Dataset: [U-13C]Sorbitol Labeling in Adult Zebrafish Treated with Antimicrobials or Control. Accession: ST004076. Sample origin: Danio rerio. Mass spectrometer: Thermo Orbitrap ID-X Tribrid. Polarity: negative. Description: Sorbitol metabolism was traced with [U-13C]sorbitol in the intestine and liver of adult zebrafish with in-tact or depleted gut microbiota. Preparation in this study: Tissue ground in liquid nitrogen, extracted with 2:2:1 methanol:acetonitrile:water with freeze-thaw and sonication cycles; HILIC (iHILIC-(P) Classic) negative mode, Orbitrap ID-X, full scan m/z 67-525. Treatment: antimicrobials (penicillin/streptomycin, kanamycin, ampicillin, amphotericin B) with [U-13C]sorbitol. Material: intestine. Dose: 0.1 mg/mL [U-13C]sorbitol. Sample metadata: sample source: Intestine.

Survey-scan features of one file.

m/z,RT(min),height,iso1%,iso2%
114.936,0.08,6.6e4,-,-
82.041,0.08,5.7e4,-,-
78.959,0.08,4.5e4,-,-
174.957,0.08,3.5e4,-,-
172.958,0.08,1.3e4,-,-
75.009,0.08,1.2e4,-,-
154.942,0.08,1.1e4,-,-
156.991,0.09,1.1e5,-,-
167.937,0.09,1.6e4,-,-
116.934,0.09,1.4e4,-,-
248.973,0.09,1.4e4,-,-
170.950,0.09,9.8e3,-,-
168.989,0.09,4.8e3,-,-
96.960,0.09,4.6e3,-,-
123.902,0.10,6.5e4,-,-
114.936,0.10,4.9e4,-,-
139.938,0.10,8.7e3,-,-
109.942,0.10,7.3e3,-,-
295.191,0.10,5.2e3,-,-
125.900,0.11,1.8e4,-,-
184.938,0.11,6.0e3,-,-
212.979,0.11,4.4e3,-,-
118.993,0.12,9.6e4,-,-
116.929,0.12,9.6e4,-,-
96.970,0.12,5.0e4,-,-
136.892,0.12,3.1e4,-,-
134.895,0.13,1.4e5,-,-
68.996,0.13,4.6e4,-,-
107.037,0.14,4.0e3,-,-
114.936,0.15,1.5e4,-,-
116.934,0.15,6.9e3,-,-
127.001,0.15,5.7e3,-,-
87.045,0.16,4.1e3,-,-
142.020,0.18,2.3e4,-,-
105.989,0.21,1.2e4,-,-
121.029,0.21,9.3e3,-,-
141.020,0.21,7.6e3,-,-
115.076,0.21,4.5e3,-,-
151.043,0.21,4.4e3,-,-
118.918,0.22,4.4e3,-,-
